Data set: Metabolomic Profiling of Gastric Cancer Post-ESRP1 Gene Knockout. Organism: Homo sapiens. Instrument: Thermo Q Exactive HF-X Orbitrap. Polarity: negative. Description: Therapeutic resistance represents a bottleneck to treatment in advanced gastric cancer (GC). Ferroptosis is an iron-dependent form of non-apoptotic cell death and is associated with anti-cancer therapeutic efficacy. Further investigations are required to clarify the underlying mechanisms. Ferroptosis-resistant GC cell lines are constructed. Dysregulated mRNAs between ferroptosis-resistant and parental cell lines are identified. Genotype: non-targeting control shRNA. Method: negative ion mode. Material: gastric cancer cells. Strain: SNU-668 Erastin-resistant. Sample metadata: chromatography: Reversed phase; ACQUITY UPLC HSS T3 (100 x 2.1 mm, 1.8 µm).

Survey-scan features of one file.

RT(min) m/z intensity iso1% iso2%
0.53 303.0498 4.0e6 15 30
0.54 135.0303 5.5e7 6 -
0.54 171.0071 6.2e6 8 -
0.55 151.0252 4.7e7 6 -
0.55 89.0233 3.9e7 - -
0.55 154.9273 3.6e7 - -
0.56 96.9685 1.5e8 - -
0.56 156.9244 1.2e7 - -
0.57 128.0343 1.9e7 7 -
0.57 82.9708 7.5e6 - -
0.57 274.8869 5.2e6 - -
0.57 140.0108 3.9e6 - -
0.57 134.8936 9.4e6 - -
0.57 280.0351 5.5e6 - -
0.57 134.9423 4.8e6 - -
0.57 232.9020 3.9e6 - -
0.58 133.0133 1.3e8 5 1
0.58 78.9579 4.3e7 - -
0.58 174.0400 4.0e7 7 2
0.58 306.0762 3.0e7 12 5
0.58 216.9279 1.6e7 - -
0.58 111.0189 1.3e7 - -
0.58 115.0026 8.9e6 6 -
0.58 176.9351 5.4e6 - -
0.58 87.0076 5.3e6 - -
0.58 328.0581 5.2e6 12 -
0.58 336.8869 3.9e6 - -
0.59 194.9458 1.4e7 - -
0.59 125.0000 1.1e7 - -
0.59 320.0619 4.2e6 14 -
0.61 89.0233 5.1e8 4 -
0.61 94.9239 1.4e7 - -
0.61 187.0005 7.9e6 - -
0.61 126.9971 4.1e6 - -
0.61 606.0731 2.4e7 19 5
0.61 96.9589 1.1e7 - -
0.61 160.8411 6.5e6 - -
0.61 565.0464 4.7e6 18 7
0.62 195.8102 5.7e6 - -
0.63 197.8072 7.6e6 - -
0.63 162.8382 6.8e6 - -
0.63 199.8043 3.8e6 - -
0.63 628.0549 3.7e6 25 -
0.67 132.0292 5.3e6 - -
0.67 148.9791 4.5e6 - -
0.67 89.0199 4.4e6 - -
0.67 208.9826 4.2e6 - -
0.68 323.0281 2.6e7 11 -
0.70 80.9737 5.0e6 - -
0.71 89.0083 7.5e6 - -
0.72 579.0257 6.3e6 18 -
0.73 197.8072 4.3e6 - -
0.74 346.0552 8.4e6 12 -
0.74 96.9589 8.3e6 - -
0.75 362.0502 2.0e7 13 2
0.75 111.0189 1.1e7 4 -
0.75 125.0000 5.4e6 - -
0.75 89.0233 6.6e8 3 1
0.75 174.0399 3.1e7 8 1
0.75 78.9580 1.2e7 - -
0.76 306.0762 4.0e7 10 5
0.76 146.9820 1.4e7 - -
0.76 187.0412 1.3e7 8 -
0.76 201.0374 9.0e6 8 -
0.77 328.0580 7.8e6 11 6
0.78 94.9240 6.2e6 - -
0.79 89.0233 3.5e8 - -
0.83 135.0302 6.9e7 - -
0.83 540.0525 6.2e6 - -
0.84 94.9239 7.5e6 - -
0.84 116.9274 4.9e6 - -
0.88 171.0070 7.1e6 7 37
0.88 135.0301 1.1e8 6 -
0.88 91.0025 3.5e7 - -
0.88 128.0342 1.4e7 6 -
0.88 94.9239 8.0e6 - -
0.93 151.0252 5.6e7 - -
0.95 112.9845 4.8e6 - -
0.95 94.9239 8.0e6 - -
0.98 151.0251 8.4e7 6 -
0.98 130.0863 4.1e6 - -
0.99 91.0025 3.7e7 - -
1.01 89.0233 6.1e7 - -
1.01 117.0182 2.2e7 - -
1.01 94.9239 7.7e6 - -
1.01 111.0188 4.1e6 - -
1.02 96.9685 5.2e7 - -
1.02 132.9452 3.8e6 - -
1.03 279.0388 5.4e7 11 34
1.03 243.0619 1.7e7 11 2
1.03 341.0385 3.9e6 - -
1.05 320.0618 1.1e7 13 3
1.05 302.0513 3.8e6 - -
1.05 89.0232 5.6e7 - -
1.05 80.9737 4.1e6 - -
1.05 342.0436 3.8e6 12 -
1.06 96.9684 5.7e7 0 -
1.06 180.0658 1.0e7 10 -
1.06 134.8936 4.6e6 - -
1.06 132.0292 4.0e6 - -
1.07 130.0863 6.5e6 - -
1.07 132.9452 5.1e6 - -
1.10 130.0499 6.4e6 - -
1.10 160.8411 4.8e6 - -
1.11 94.9239 8.4e6 - -
1.11 162.8382 4.6e6 4 35
1.17 89.0233 5.4e7 - -
1.18 91.0025 3.6e7 - -
1.20 89.0233 5.4e7 - -
1.20 130.0863 7.7e6 8 -
1.23 112.9845 6.7e6 - -
1.23 91.0025 3.4e7 - -
1.23 102.9557 5.2e6 - -
1.23 146.9820 4.1e6 - -
1.26 96.9684 3.4e7 0 -
1.27 89.0233 4.6e7 - -
1.27 91.0025 3.5e7 - -
1.28 130.0863 3.9e6 - -
1.28 96.9684 3.8e7 - -
1.33 96.9685 4.1e7 - -
1.34 89.0233 4.6e7 - -
1.36 267.0733 1.5e8 10 1
1.36 91.0025 3.5e7 - -
1.36 303.0498 1.9e7 11 32
1.36 346.0553 1.1e7 11 2
1.36 362.0503 8.9e6 12 2
1.36 325.0317 6.5e6 11 31
1.36 365.0497 4.9e6 10 -
1.36 92.9270 7.0e6 - -
1.39 91.0025 3.5e7 - -
1.39 96.9684 3.7e7 - -
1.40 154.9273 5.9e6 - -
1.40 162.8382 4.2e6 - -
1.40 160.8411 4.4e6 - -
1.42 89.0233 4.5e7 3 -
1.42 94.9239 6.9e6 - -
1.43 91.0025 3.6e7 - -
1.44 91.0025 3.5e7 - -
1.46 91.0025 3.5e7 - -
1.46 102.9557 4.5e6 - -
1.51 91.0025 3.6e7 - -
1.53 78.9579 5.9e6 - -
1.53 102.9557 3.9e6 - -
1.56 89.0233 4.9e7 - -
1.56 91.0025 3.7e7 - -
1.56 92.9269 7.8e6 - -
1.56 94.9239 5.2e6 - -
1.59 89.0233 5.0e7 - -
1.61 283.0681 4.3e6 11 -
1.62 91.0025 3.6e7 - -
1.63 94.9239 4.6e6 - -
1.66 94.9239 4.7e6 - -
1.66 91.0025 3.6e7 - -
1.67 89.0233 4.5e7 - -
1.68 94.9239 4.6e6 - -
1.69 169.1022 1.4e7 - -
1.70 91.0025 3.6e7 - -
1.71 94.9239 4.6e6 - -
1.74 164.0709 2.9e7 10 -
1.74 94.9239 4.5e6 - -
1.74 89.0233 4.2e7 - -
1.74 102.9557 4.1e6 - -
1.74 232.0586 3.8e6 13 -
1.78 112.9845 6.2e6 3 -
1.78 91.0025 3.5e7 - -
1.82 96.9590 5.7e6 - -
1.84 96.9685 2.0e7 0 -
1.85 91.0025 3.5e7 - -
1.87 89.0233 3.6e7 - -
1.87 91.0025 3.6e7 - -
1.88 162.8382 6.1e6 - -
1.90 89.0233 3.8e7 - -
1.90 91.0025 3.7e7 - -
1.91 89.0233 3.9e7 - -
1.93 162.8382 5.1e6 - -
1.94 91.0025 3.7e7 - -
1.95 89.0233 4.1e7 - -
1.95 96.9590 6.3e6 - -
1.96 96.9685 2.5e7 - -
1.96 91.0025 3.7e7 - -
1.99 91.0025 3.3e7 - -
2.00 89.0233 4.0e7 - -
2.01 89.0233 4.4e7 - -
2.01 96.9685 2.3e7 - -
2.02 91.0025 3.6e7 - -
2.04 96.9590 6.1e6 - -
2.04 89.0233 4.3e7 - -
2.06 197.8074 1.9e7 - -
2.06 199.8044 9.6e6 - -
2.06 96.9590 6.2e6 - -
2.08 91.0025 3.7e7 - -
2.09 89.0233 4.5e7 4 -
2.11 195.8103 1.5e7 - -
2.15 91.0025 3.7e7 - -
2.17 89.0234 4.1e7 - -
2.18 91.0025 3.6e7 - -
2.21 91.0025 3.7e7 - -
2.24 91.0026 3.5e7 - -
2.25 91.0026 3.8e7 - -
2.27 89.0233 3.9e7 0 -
2.30 91.0026 3.7e7 - -
2.41 89.0233 3.5e7 - -
2.42 91.0026 3.7e7 - -
2.42 96.9590 4.7e6 - -
2.49 91.0026 3.6e7 - -
2.51 89.0233 3.4e7 4 -
2.53 91.0026 3.7e7 - -
2.56 89.0233 3.3e7 - -
2.58 96.9590 4.5e6 - -
2.59 91.0026 3.9e7 - -
2.63 91.0026 3.5e7 - -
2.65 96.9590 4.4e6 - -
2.69 89.0233 3.0e7 - -
2.72 91.0026 3.4e7 - -
2.73 112.9845 4.1e6 - -
2.74 89.0233 2.9e7 - -
2.78 91.0026 3.2e7 - -
2.79 89.0233 2.8e7 - -
2.80 162.8382 4.7e6 - -
2.83 218.1029 1.1e7 10 1
2.84 245.1140 4.5e6 11 -
2.89 89.0233 2.7e7 - -
2.91 89.0233 2.7e7 - -
2.93 89.0233 2.7e7 - -
2.97 686.1405 3.9e6 28 9
3.05 89.0233 2.7e7 - -
3.06 89.0233 2.7e7 - -
3.07 91.0026 4.0e7 - -
3.10 162.8382 6.5e6 - -
3.13 205.8391 4.4e6 - -
3.15 89.0233 2.8e7 - -
3.15 207.8361 4.2e6 - -
3.17 158.9777 1.0e7 14 -
3.17 148.9488 5.8e6 2 45
3.18 91.0026 4.1e7 - -
3.21 89.0233 2.7e7 - -
3.22 203.0820 2.7e7 13 1
3.23 89.0233 2.8e7 - -
3.26 181.0054 5.6e6 10 -
3.27 198.0320 1.8e8 10 33
3.27 116.9275 4.6e6 - -
3.27 266.0200 5.0e6 - -
3.28 190.0537 4.4e7 8 5
3.29 91.0025 4.2e7 - -
3.30 312.0128 4.2e6 20 -
3.36 91.0025 4.5e7 - -
3.39 91.0025 4.1e7 - -
3.41 162.8382 1.0e7 - -
3.42 91.0025 4.3e7 - -
3.44 91.0025 4.1e7 - -
3.45 91.0025 4.1e7 - -
3.48 89.0233 2.2e7 - -
3.51 91.0025 4.1e7 - -
3.53 162.8382 1.0e7 - -
3.54 89.0233 2.0e7 - -
3.56 91.0025 4.1e7 - -
3.58 91.0025 4.2e7 - -
3.65 91.0025 4.2e7 - -
3.69 91.0025 4.3e7 - -
3.73 91.0025 4.3e7 - -
3.77 91.0025 4.2e7 - -
3.81 91.0025 4.3e7 - -
3.81 89.0233 1.8e7 - -
3.83 91.0025 4.4e7 - -
3.88 89.0233 1.8e7 - -
3.90 91.0025 4.3e7 - -
3.90 89.0233 1.8e7 - -
3.92 91.0025 4.1e7 - -
3.97 91.0025 4.2e7 - -
3.97 89.0233 1.8e7 - -
3.98 162.8382 1.1e7 - -
3.98 259.1297 4.2e6 13 -
3.99 192.0659 1.5e7 11 -
3.99 91.0025 4.3e7 - -
4.05 394.1611 4.9e6 25 4
4.06 91.0025 4.4e7 - -
4.07 162.8382 1.1e7 - -
4.08 148.9488 1.3e7 - -
4.10 138.9199 8.7e6 - -
4.11 89.0233 1.8e7 - -
4.12 374.2210 2.0e7 20 32
4.12 384.2498 7.2e6 20 3
4.14 91.0025 4.6e7 - -
4.16 128.8911 3.8e6 - -
4.17 89.0233 1.9e7 - -
4.18 91.0025 4.4e7 - -
4.21 128.8911 3.8e6 - -
4.23 91.0025 4.3e7 - -
4.27 91.0025 4.2e7 - -
4.30 112.9845 4.0e6 - -
4.31 128.8911 4.1e6 - -
4.32 162.8382 1.4e7 - -
4.34 91.0025 4.4e7 - -
4.38 128.8911 4.7e6 - -
4.39 91.0025 4.5e7 - -
4.41 89.0233 1.7e7 - -
4.44 91.0025 4.3e7 - -
4.44 128.8911 4.5e6 - -
4.45 89.0233 1.8e7 - -
4.45 91.0025 4.3e7 - -
4.47 128.8912 4.7e6 - -
4.47 112.9845 3.8e6 - -
4.49 91.0025 4.9e7 - -
4.52 128.8911 5.1e6 - -
4.58 91.0025 4.6e7 - -
4.59 112.9845 3.7e6 - -
4.60 128.8911 5.3e6 - -
4.61 91.0025 4.6e7 - -
4.61 80.9737 3.7e6 - -
4.64 487.3047 1.9e7 28 31
4.64 497.3334 6.0e6 28 5
4.64 91.0025 4.6e7 - -
4.71 164.8352 5.7e6 - -
4.75 91.0025 4.8e7 - -
4.76 128.8911 6.1e6 - -
4.78 205.8391 9.1e6 - -
4.80 128.8911 6.4e6 - -
4.81 92.9269 5.0e6 - -
4.83 91.0025 4.9e7 - -
4.86 202.1078 6.4e6 11 -
4.89 92.9269 5.2e6 - -
4.91 91.0025 4.5e7 - -
4.96 207.8361 8.6e6 - -
4.96 128.8911 7.1e6 - -
4.99 92.9269 5.6e6 - -
5.02 80.9737 4.3e6 - -
5.04 236.0924 4.8e6 13 -
5.08 92.9270 4.5e6 - -
5.10 91.0025 4.7e7 - -
5.13 94.9239 3.8e6 - -
5.16 94.9239 4.2e6 - -
5.25 91.0025 4.5e7 - -
5.26 164.8352 7.4e6 - -
5.29 155.9102 1.1e7 - -
5.29 94.9240 4.3e6 - -
5.29 112.9845 3.7e6 - -
5.30 91.0025 4.8e7 - -
5.31 110.9249 3.8e6 - -
5.32 158.9777 1.8e7 - -
5.36 92.9271 5.5e6 - -
5.38 91.0025 4.9e7 - -
5.41 92.9270 5.7e6 - -
5.41 353.0484 6.5e6 22 3
5.43 80.9737 4.7e6 - -
5.46 80.9737 4.9e6 - -
5.46 110.9249 4.2e6 - -
5.48 91.0025 4.8e7 - -
5.49 80.9737 4.9e6 - -
5.50 94.9239 4.7e6 - -
5.50 110.9249 4.0e6 - -
5.51 92.9269 6.9e6 - -
5.54 91.0025 4.8e7 - -
5.55 209.9485 2.2e7 - -
5.55 92.9269 6.6e6 - -
5.55 110.9249 4.4e6 - -
5.60 92.9269 7.0e6 - -
5.62 158.9777 2.0e7 2 15
5.64 91.0026 4.9e7 - -
5.64 244.8693 7.4e6 - -
5.64 246.8665 3.7e6 - -
5.65 242.8721 6.2e6 - -
5.66 91.0026 4.4e7 - -
5.66 128.8911 1.1e7 - -
5.66 254.8982 1.1e7 24 35
5.66 279.9200 8.0e6 - -
5.67 148.9488 2.3e7 - -
5.67 112.9845 3.7e6 - -
5.68 252.9010 1.2e7 - -
5.68 110.9249 4.6e6 - -
5.70 165.9390 7.8e6 - -
5.70 281.9172 4.8e6 - -
5.70 150.9460 1.0e7 11 1
5.72 110.9249 4.5e6 - -
5.73 91.0025 4.6e7 - -
5.75 160.8411 5.8e7 - -
5.76 262.9299 7.9e6 26 61
5.76 272.9588 4.6e6 - -
5.77 158.9777 1.5e7 - -
5.77 599.2672 1.4e7 62 -
5.79 89.0233 1.8e7 - -
5.79 92.9269 7.1e6 - -
5.81 158.8458 5.5e6 - -
5.82 160.8411 8.6e7 3 94
5.82 164.8352 2.7e7 - -
5.83 138.9200 2.6e7 1 77
5.83 142.9143 5.1e6 - -
5.83 94.9239 7.7e6 - -
5.84 91.0026 5.2e7 3 -
5.84 80.9737 9.1e6 - -
5.86 165.9782 5.7e6 7 11
5.86 269.8913 3.8e6 - -
5.88 132.8853 5.1e6 - -
5.88 102.9557 4.0e6 - -
5.89 128.8911 1.3e7 16 110
5.89 82.9708 4.5e6 - -
5.90 155.9102 2.1e7 - -
5.91 157.9073 1.6e7 12 23
5.91 192.9582 4.3e6 15 -
5.91 182.9294 4.9e7 13 44
5.91 91.0026 4.5e7 - -
